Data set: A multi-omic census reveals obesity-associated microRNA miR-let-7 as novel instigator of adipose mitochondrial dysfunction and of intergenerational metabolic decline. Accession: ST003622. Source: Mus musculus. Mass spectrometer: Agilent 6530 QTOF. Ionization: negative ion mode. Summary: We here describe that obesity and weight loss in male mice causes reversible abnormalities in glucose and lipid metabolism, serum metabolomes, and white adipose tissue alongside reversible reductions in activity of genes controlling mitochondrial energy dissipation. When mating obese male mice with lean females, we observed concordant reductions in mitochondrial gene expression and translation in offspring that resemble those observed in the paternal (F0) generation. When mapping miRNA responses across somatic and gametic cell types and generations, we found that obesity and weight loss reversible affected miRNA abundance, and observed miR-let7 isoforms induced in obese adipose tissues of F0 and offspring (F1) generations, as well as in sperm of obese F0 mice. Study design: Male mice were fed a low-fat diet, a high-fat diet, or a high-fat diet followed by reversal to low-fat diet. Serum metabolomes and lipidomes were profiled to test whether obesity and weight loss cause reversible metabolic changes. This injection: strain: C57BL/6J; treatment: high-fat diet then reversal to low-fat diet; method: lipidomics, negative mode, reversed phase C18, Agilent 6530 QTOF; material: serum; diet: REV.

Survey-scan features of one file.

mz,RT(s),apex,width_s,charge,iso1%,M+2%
814.640,398,1.4e3,10,1,68,-
970.711,398,1.3e3,14,1,67,-
221.010,398,1.2e3,13,-,-,-
628.536,398,1.9e3,6,1,41,-
704.560,398,1.5e3,11,1,68,-
421.165,398,1.4e3,3,-,-,-
101.004,399,1.4e3,4,-,-,-
810.646,399,1.3e3,7,1,45,-
942.682,399,2.6e3,9,1,70,38
850.644,399,2.5e3,9,1,44,-
930.654,399,1.7e3,10,-,-,-
221.004,399,1.4e3,9,-,-,-
172.034,399,1.3e3,11,-,-,-
775.565,399,1.3e3,4,-,-,-
956.689,399,1.2e3,7,-,-,-
844.623,400,3.0e3,10,-,-,-
804.613,400,2.8e3,10,1,61,-
1029.679,400,2.5e3,9,1,59,-
890.687,400,2.0e3,9,1,50,-
861.676,400,2.0e3,4,-,-,-
340.129,400,1.8e3,35,-,-,-
888.676,400,1.8e3,9,-,-,-
833.643,400,1.3e3,10,-,-,-
914.660,400,2.9e3,8,1,59,-
797.654,400,2.9e3,9,-,-,-
1118.700,400,2.3e3,8,1,45,-
197.051,400,2.2e3,3,-,-,-
836.635,400,1.8e3,6,1,58,62
1193.685,400,1.6e3,8,-,-,-
1199.700,401,1.9e3,9,1,65,-
1111.680,401,1.8e3,10,1,67,-
482.153,401,1.2e3,24,-,-,-
699.528,401,1.2e3,5,-,-,-
352.216,401,1.9e3,28,-,-,-
870.643,401,1.8e3,9,-,-,-
202.034,401,1.1e3,7,-,-,-
1117.697,402,3.2e3,9,-,-,-
832.643,402,2.5e3,13,-,-,-
422.136,402,2.5e3,50,-,-,-
321.005,402,1.5e3,53,-,-,-
466.312,402,1.3e3,34,-,-,-
1281.702,402,1.2e3,10,1,65,-
155.004,402,2.0e3,24,-,-,-
788.561,402,1.3e3,9,1,65,-
626.570,403,2.5e3,7,1,39,-
209.008,403,2.1e3,80,-,-,-
873.022,403,1.3e3,13,-,-,-
885.677,403,1.3e3,9,-,-,-
889.672,403,1.2e3,15,-,-,-
1194.683,403,1.1e3,10,-,-,-
650.573,403,3.4e3,10,1,47,22
400.149,403,2.9e3,61,-,-,-
936.675,403,2.8e3,8,1,67,-
181.074,403,2.3e3,39,-,-,-
916.696,403,1.6e3,7,-,-,-
203.032,403,1.5e3,7,-,-,-
912.663,403,1.4e3,11,1,64,-
886.693,404,2.6e3,8,-,-,-
160.063,404,1.5e3,19,-,-,-
836.626,404,1.5e3,4,-,-,-
700.591,404,1.3e3,7,1,63,-
423.150,404,1.2e3,6,-,-,-
940.670,404,2.8e3,7,-,-,-
113.074,404,2.6e3,8,-,-,-
884.671,404,2.2e3,10,-,-,-
968.701,404,1.9e3,7,1,90,-
834.618,404,1.2e3,8,-,-,-
862.653,405,2.8e3,8,1,59,-
430.159,405,1.4e3,33,-,-,-
353.206,405,1.7e3,3,-,-,-
887.692,405,1.5e3,8,-,-,-
764.559,405,1.5e3,8,-,-,-
195.088,406,1.4e3,22,-,-,-
725.576,406,1.2e3,7,-,-,-
770.627,406,1.1e3,5,1,67,-
670.599,406,3.3e3,8,1,47,18
666.604,406,2.0e3,11,1,60,-
101.007,406,1.8e3,11,-,-,-
174.006,406,1.6e3,15,-,-,-
868.629,406,1.5e3,8,-,-,-
341.114,407,2.5e3,41,-,-,-
610.577,407,2.1e3,8,1,49,-
269.248,407,1.4e3,42,-,-,-
319.233,407,1.2e3,67,-,-,-
791.579,407,1.1e3,10,-,-,-
842.649,407,2.1e3,2,-,-,-
760.565,407,1.7e3,6,1,58,-
397.230,407,1.1e3,15,-,-,-
219.012,407,1.1e3,4,-,-,-
423.145,407,1.5e3,21,-,-,-
382.016,407,1.3e3,47,-,-,-
646.553,407,1.1e3,8,-,-,-
396.395,408,2.2e3,13,-,-,-
724.573,408,1.9e3,7,-,-,-
790.576,408,1.8e3,10,-,-,-
401.143,408,1.5e3,20,-,-,-
454.121,408,1.3e3,11,-,-,-
1036.690,408,1.2e3,4,-,-,-
421.160,408,2.1e3,12,-,-,-
477.394,408,1.7e3,12,-,-,-
640.585,408,1.3e3,15,1,54,-
212.102,408,1.3e3,10,-,-,-
113.074,409,2.7e3,15,-,-,-
812.582,409,2.2e3,7,1,53,-
638.575,409,1.8e3,8,-,-,-
359.004,409,1.6e3,2,-,-,-
297.085,409,1.2e3,10,-,-,-
217.126,409,2.2e3,6,-,-,-
499.175,409,2.0e3,31,1,33,-
766.575,409,1.7e3,8,1,46,-
957.665,409,1.4e3,12,-,-,-
155.030,410,1.1e3,4,-,-,-
417.039,410,1.2e3,34,-,-,-
197.967,410,1.1e3,18,-,-,-
447.038,411,1.3e3,14,-,-,-
857.677,411,1.1e3,4,-,-,-
780.606,411,1.9e3,5,-,-,-
695.539,412,2.5e3,10,-,-,-
121.034,412,2.1e3,25,-,-,-
623.573,412,2.0e3,8,1,63,-
750.579,412,1.2e3,4,-,-,-
421.158,412,2.3e3,7,-,-,-
956.665,412,2.0e3,12,-,-,-
353.208,412,1.9e3,59,-,-,-
282.257,412,1.7e3,4,-,-,-
219.009,412,1.5e3,17,-,-,-
403.009,412,1.5e3,32,-,-,-
1038.665,412,1.2e3,10,-,-,-
223.145,413,1.9e3,13,-,-,-
703.005,413,1.3e3,31,-,-,-
475.215,413,1.2e3,8,-,-,-
955.696,413,1.1e3,15,-,-,-
233.032,413,1.4e3,27,-,-,-
363.253,413,1.2e3,13,-,-,-
294.182,414,1.2e3,5,-,-,-
696.607,414,2.6e3,5,1,50,-
155.010,414,2.3e3,5,-,-,-
374.996,414,2.3e3,83,-,-,-
636.595,414,1.3e3,7,-,-,-
868.648,414,1.1e3,2,-,-,-
288.018,415,1.4e3,6,-,-,-
352.218,415,1.5e3,6,-,-,-
750.587,415,1.4e3,4,-,-,-
858.663,416,2.4e3,10,-,-,-
300.013,416,1.4e3,9,-,-,-
297.090,416,1.1e3,11,-,-,-
904.695,417,3.0e3,9,1,51,-
664.589,417,2.4e3,7,1,46,-
581.399,417,1.2e3,18,-,-,-
1023.696,417,1.2e3,10,1,61,-
241.219,417,1.2e3,10,-,-,-
1076.840,417,1.2e3,9,1,60,-
447.029,417,1.1e3,2,-,-,-
941.686,418,3.1e3,8,-,-,-
900.655,418,2.9e3,5,1,63,-
910.661,418,2.7e3,7,1,69,-
781.601,418,2.6e3,6,-,-,-
1006.679,418,2.1e3,7,1,61,-
906.669,418,2.0e3,9,1,59,-
818.853,418,2.4e3,4,-,-,-
873.022,418,1.2e3,7,-,-,-
1566.298,418,1.2e3,5,1,125,73
907.663,418,1.2e3,11,-,-,-
841.637,419,2.4e3,8,-,-,-
882.662,419,2.3e3,14,-,-,-
940.651,419,1.7e3,11,-,-,-
784.992,419,1.3e3,6,-,-,-
873.008,419,1.3e3,4,-,-,-
1173.758,419,2.9e3,6,1,81,-
946.658,419,2.0e3,9,1,58,-
956.700,419,1.6e3,6,1,61,-
856.667,419,1.5e3,4,-,-,-
927.682,420,2.4e3,15,-,-,-
850.649,420,1.5e3,11,1,75,62
885.681,420,1.4e3,12,-,-,-
861.683,420,1.3e3,5,-,-,-
896.967,420,1.3e3,5,-,-,-
914.604,420,1.1e3,4,-,-,-
449.002,421,1.2e3,20,-,-,-
297.087,421,1.2e3,6,-,-,-
1032.692,421,1.5e3,8,-,-,-
867.650,422,1.8e3,9,-,-,-
937.685,422,1.3e3,6,-,-,-
883.665,422,1.3e3,15,-,-,-
725.544,422,1.1e3,3,-,-,-
754.577,423,2.3e3,8,1,58,-
884.580,423,2.4e3,8,-,-,-
812.666,424,3.2e3,7,1,39,-
155.003,424,1.8e3,3,-,-,-
904.687,424,1.2e3,4,-,-,-
972.673,424,1.3e3,7,-,-,-
238.998,424,1.2e3,3,-,-,-
966.651,424,1.1e3,8,-,-,-
721.546,425,1.7e3,7,1,46,-
885.583,425,1.5e3,7,-,-,-
321.009,425,1.2e3,10,-,-,-
352.220,425,1.1e3,4,-,-,-
269.091,425,1.5e3,16,-,-,-
288.021,425,1.4e3,5,-,-,-
701.537,425,1.3e3,6,-,-,-
716.597,425,1.3e3,12,-,-,-
860.581,426,3.4e3,7,1,52,-
134.050,426,1.5e3,64,-,-,-
375.180,426,1.3e3,6,-,-,-
768.598,426,1.1e3,15,1,63,-
421.160,426,2.2e3,93,-,-,-
838.597,426,1.5e3,7,1,59,77
794.618,427,1.9e3,12,-,-,-
880.663,427,1.8e3,6,1,63,-
155.007,427,1.9e3,6,-,-,-
1050.601,427,1.2e3,7,1,60,-
717.599,427,1.1e3,9,-,-,-
958.683,427,1.1e3,19,1,72,-
409.407,428,1.7e3,15,-,-,-
944.608,428,1.5e3,8,-,-,-
860.678,428,1.4e3,3,-,-,-
233.033,428,1.4e3,9,-,-,-
681.622,428,2.8e3,9,-,-,-
828.595,428,2.4e3,4,-,-,-
217.127,428,2.1e3,6,-,-,-
221.003,428,1.5e3,21,-,-,-
219.012,428,1.3e3,6,-,-,-
624.592,428,1.2e3,6,-,-,-
886.596,429,3.4e3,8,1,59,-
684.614,429,1.8e3,9,1,40,-
864.615,429,1.2e3,5,-,-,-
454.118,429,1.2e3,9,-,-,-
212.103,429,1.1e3,24,-,-,-
795.621,429,1.1e3,5,-,-,-
378.103,429,1.1e3,13,-,-,-
174.006,430,1.7e3,16,-,-,-
690.593,430,1.2e3,3,-,-,-
423.153,430,1.1e3,5,-,-,-
376.104,430,2.2e3,47,-,-,-
101.007,430,2.0e3,7,-,-,-
223.145,430,1.8e3,4,-,-,-
397.229,430,1.2e3,42,-,-,-
325.187,430,1.2e3,33,-,-,-
234.981,430,1.2e3,23,-,-,-
795.611,430,1.1e3,7,-,-,-
401.137,430,1.1e3,7,-,-,-
256.241,431,2.1e3,4,-,-,-
1026.602,431,1.3e3,9,-,-,-
706.562,431,3.3e3,10,1,48,-
283.035,431,1.8e3,13,-,-,-
1197.755,431,1.4e3,9,1,76,46
155.032,431,1.1e3,3,-,-,-
592.569,432,2.6e3,9,1,39,-
682.611,432,2.3e3,7,-,-,-
269.094,432,1.5e3,14,-,-,-
785.670,432,1.3e3,6,-,-,-
475.212,432,1.1e3,14,-,-,-
101.004,432,2.0e3,23,-,-,-
337.230,433,1.3e3,4,-,-,-
311.172,433,1.3e3,11,-,-,-
401.144,433,1.2e3,4,-,-,-
423.145,433,1.4e3,15,-,-,-
409.313,433,1.4e3,82,-,-,-
217.126,434,2.2e3,6,-,-,-
710.629,434,1.8e3,12,1,46,-
700.592,434,1.5e3,7,-,-,-
321.004,434,1.4e3,10,-,-,-
297.086,434,1.2e3,15,-,-,-
113.074,434,2.7e3,11,-,-,-
572.434,434,1.7e3,7,1,56,-
375.184,434,1.4e3,11,-,-,-
195.089,434,1.3e3,2,-,-,-
325.184,434,1.1e3,11,-,-,-
797.039,434,1.1e3,9,-,-,-
365.033,435,1.2e3,21,-,-,-
130.946,436,1.2e3,3,-,-,-
151.003,436,1.4e3,22,-,-,-
157.087,436,1.2e3,6,-,-,-
1037.712,437,2.8e3,8,1,64,28
475.214,437,1.1e3,26,-,-,-
708.615,437,3.4e3,8,1,59,-
1119.714,437,1.7e3,8,1,64,40
401.142,437,1.4e3,2,-,-,-
352.216,437,1.4e3,40,-,-,-
664.592,438,2.5e3,11,1,48,26
305.219,438,2.0e3,10,-,-,-
1201.719,438,1.2e3,8,-,-,-
876.702,438,1.8e3,10,-,-,-
878.671,438,1.6e3,9,-,-,-
482.157,438,1.1e3,14,-,-,-
697.550,439,2.2e3,7,1,45,-
866.668,439,1.5e3,6,-,-,-
918.717,439,1.3e3,8,1,50,-
849.662,439,1.3e3,11,-,-,-
441.000,439,1.1e3,22,-,-,-
337.234,439,1.4e3,14,-,-,-
367.358,439,1.4e3,8,-,-,-
203.031,439,1.3e3,20,-,-,-
233.034,439,1.2e3,3,-,-,-
888.707,440,1.9e3,6,1,53,-
942.688,440,1.8e3,9,1,58,-
415.309,440,1.6e3,103,-,-,-
447.037,440,1.1e3,13,-,-,-
113.074,440,2.5e3,5,-,-,-
864.665,440,2.3e3,9,1,60,-
916.709,440,1.5e3,10,-,-,-
782.633,441,2.5e3,5,-,-,-
970.714,441,1.6e3,7,1,62,-
197.966,441,1.6e3,33,-,-,-
619.020,441,1.4e3,27,-,-,-
253.038,441,1.4e3,4,-,-,-
101.005,442,2.3e3,14,-,-,-
179.060,442,1.7e3,38,-,-,-
744.998,442,1.1e3,24,-,-,-
827.681,442,2.4e3,7,-,-,-
862.648,442,1.1e3,8,-,-,-
340.128,443,1.6e3,19,-,-,-
297.085,443,1.4e3,3,-,-,-
321.004,443,1.4e3,7,-,-,-
134.050,443,1.2e3,61,-,-,-
531.001,443,1.1e3,20,-,-,-
283.034,443,1.6e3,3,-,-,-
375.182,443,1.4e3,16,-,-,-
401.141,443,1.3e3,9,-,-,-
239.004,443,1.1e3,10,-,-,-
223.145,444,2.0e3,6,-,-,-
300.013,444,1.9e3,31,-,-,-
359.001,444,1.7e3,46,-,-,-
253.034,444,1.4e3,12,-,-,-
335.036,444,1.4e3,7,-,-,-
155.036,444,1.3e3,3,-,-,-
449.002,446,1.6e3,20,-,-,-
737.597,446,1.4e3,8,1,67,-
757.608,446,1.1e3,8,-,-,-
181.074,446,1.9e3,38,-,-,-
297.087,446,1.3e3,32,-,-,-
233.033,446,1.2e3,4,-,-,-
730.618,447,1.2e3,8,1,56,-
636.595,447,1.2e3,12,-,-,-
798.591,447,1.4e3,5,-,-,-
709.610,447,1.4e3,6,-,-,-
520.911,447,1.1e3,5,-,-,-
684.611,448,1.4e3,9,1,68,-
367.359,448,1.3e3,15,-,-,-
311.173,448,1.3e3,15,-,-,-
587.001,448,1.2e3,11,-,-,-
285.187,448,2.1e3,7,-,-,-
470.036,448,1.4e3,26,-,-,-
233.036,448,1.1e3,5,-,-,-
305.219,449,2.4e3,30,-,-,-
729.635,449,1.3e3,9,-,-,-
840.616,449,1.2e3,7,1,77,-
840.605,449,1.6e3,8,1,61,-
219.009,449,1.3e3,20,-,-,-
677.586,449,1.1e3,7,-,-,-
723.565,450,3.1e3,5,-,-,-
690.603,450,1.2e3,8,1,57,-
728.634,450,2.4e3,12,-,-,-
174.006,450,1.6e3,24,-,-,-
221.004,450,1.5e3,16,-,-,-
482.152,450,1.4e3,33,-,-,-
734.626,451,1.9e3,7,-,-,-
219.012,451,1.4e3,5,-,-,-
212.105,451,1.2e3,3,-,-,-
485.010,451,1.1e3,40,-,-,-
643.564,451,2.3e3,8,-,-,-
335.040,451,1.2e3,6,-,-,-
606.585,452,1.9e3,7,1,47,-
669.006,452,1.3e3,33,-,-,-
202.041,452,1.3e3,4,-,-,-
305.220,452,2.1e3,4,-,-,-
422.138,452,2.0e3,3,-,-,-
824.610,452,1.5e3,8,-,-,-
651.605,452,1.2e3,9,-,-,-
720.579,453,2.2e3,7,1,48,-
784.655,453,1.4e3,12,1,68,-
755.657,453,1.2e3,7,-,-,-
441.001,453,1.1e3,21,-,-,-
702.605,453,3.2e3,10,1,48,-
669.590,453,2.9e3,8,-,-,-
321.004,453,1.4e3,4,-,-,-
825.613,453,1.3e3,6,-,-,-
964.818,453,1.2e3,7,1,57,-
696.621,454,1.8e3,5,-,-,-
754.651,454,2.0e3,8,-,-,-
233.033,454,1.3e3,9,-,-,-
422.135,455,1.9e3,5,-,-,-
382.016,455,1.8e3,45,-,-,-
221.008,455,1.2e3,2,-,-,-
202.034,456,1.3e3,5,-,-,-
808.630,456,2.4e3,8,1,56,-
423.422,456,2.0e3,9,-,-,-
632.600,456,1.8e3,6,1,48,-
696.610,456,1.8e3,7,-,-,-
403.012,456,1.3e3,7,-,-,-
746.596,457,2.3e3,9,1,51,-
670.581,457,2.3e3,7,1,38,-
695.604,457,2.2e3,8,-,-,-
335.038,458,1.3e3,26,-,-,-
269.250,458,1.2e3,8,-,-,-
423.141,458,1.1e3,16,-,-,-
892.686,458,3.0e3,8,1,59,-
928.677,458,1.3e3,8,1,50,-
1035.221,458,1.1e3,3,-,-,-
365.033,458,1.1e3,8,-,-,-
